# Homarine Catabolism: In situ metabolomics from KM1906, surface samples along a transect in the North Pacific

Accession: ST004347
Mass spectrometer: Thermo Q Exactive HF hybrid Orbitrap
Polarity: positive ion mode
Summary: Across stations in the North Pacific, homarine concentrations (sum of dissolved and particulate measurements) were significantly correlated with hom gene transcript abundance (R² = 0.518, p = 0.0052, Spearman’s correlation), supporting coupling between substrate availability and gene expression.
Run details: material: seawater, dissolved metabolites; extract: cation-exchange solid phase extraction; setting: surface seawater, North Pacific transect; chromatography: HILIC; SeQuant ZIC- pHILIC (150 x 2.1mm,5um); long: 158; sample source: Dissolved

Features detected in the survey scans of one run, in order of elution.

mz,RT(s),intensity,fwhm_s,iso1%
196.941,854,1.6e4,11,-
451.927,854,1.5e4,11,-
360.181,854,1.4e4,35,-
180.894,855,4.0e4,8,-
184.949,855,4.0e4,8,-
300.928,855,2.6e4,8,-
124.042,855,2.5e4,14,-
618.804,855,2.3e4,6,-
223.945,855,2.2e4,8,-
210.196,855,2.2e4,44,-
238.888,855,1.9e4,8,-
217.941,855,1.4e4,7,-
240.956,857,7.1e4,8,-
498.855,857,4.6e4,9,31
96.056,857,3.9e4,21,-
239.923,857,3.9e4,9,-
342.900,857,2.9e4,8,-
306.852,857,2.6e4,6,-
73.085,857,1.4e4,21,-
340.865,858,5.4e4,9,-
224.979,858,3.6e4,8,-
244.024,858,3.3e4,14,-
404.819,858,3.2e4,5,-
520.355,858,2.9e4,8,-
158.913,858,2.9e4,11,-
319.880,858,2.8e4,7,-
236.985,858,2.6e4,8,-
373.950,858,2.4e4,13,-
303.914,858,2.0e4,4,-
341.862,858,1.6e4,7,-
110.060,858,1.6e4,38,-
107.061,858,1.6e4,20,-
354.051,858,1.6e4,22,-
613.849,858,1.4e4,6,-
218.975,859,6.4e4,14,-
264.884,859,4.5e4,6,-
278.862,859,4.3e4,8,-
338.924,859,4.1e4,8,-
297.897,859,3.5e4,9,-
144.934,859,3.3e4,9,-
502.787,859,3.2e4,5,-
497.831,859,2.3e4,6,-
172.097,859,2.2e4,13,-
371.865,859,2.0e4,6,-
450.904,859,2.0e4,11,-
261.943,859,1.7e4,28,-
179.064,859,1.7e4,27,-
101.108,859,1.7e4,97,-
97.051,859,1.5e4,18,-
141.091,859,1.4e4,56,-
240.906,860,5.4e4,10,-
377.882,860,4.7e4,8,-
417.847,860,3.0e4,7,-
77.039,860,3.0e4,6,-
405.913,860,2.9e4,7,-
202.997,860,2.3e4,15,-
455.860,860,1.8e4,8,-
330.954,860,1.6e4,18,-
380.885,860,1.6e4,9,-
491.815,860,1.6e4,5,-
99.067,860,1.6e4,129,-
211.097,860,1.5e4,55,-
412.891,861,2.5e4,10,-
612.825,861,2.4e4,6,-
335.910,861,1.8e4,10,-
372.926,862,6.5e4,21,-
602.915,862,6.5e4,19,-
235.951,862,6.3e4,22,-
487.921,862,5.5e4,20,-
722.864,862,2.1e4,19,-
470.881,862,1.7e4,18,-
259.928,862,1.6e4,12,-
209.154,862,1.5e4,18,-
680.891,862,1.4e4,4,-
179.010,863,4.4e4,23,-
717.909,863,4.2e4,18,-
254.973,863,2.5e4,18,-
445.949,863,2.4e4,9,-
251.985,863,2.3e4,59,-
716.847,863,2.3e4,17,-
73.065,863,1.5e4,12,-
343.154,863,1.4e4,45,-
211.005,864,1.8e4,16,-
276.053,864,1.8e4,18,-
358.202,864,1.6e4,12,-
158.118,864,1.5e4,17,-
123.117,864,1.5e4,45,-
158.096,864,1.4e4,17,-
829.944,864,2.1e4,12,-
832.902,864,1.9e4,16,-
465.925,864,1.9e4,14,-
719.905,864,1.5e4,15,-
241.003,865,1.8e4,93,-
227.270,865,1.7e4,22,-
599.955,866,2.8e4,15,-
161.059,866,2.5e4,19,-
96.053,866,1.7e4,40,-
128.107,866,1.7e4,35,-
127.075,866,1.5e4,36,-
822.991,868,5.1e4,10,-
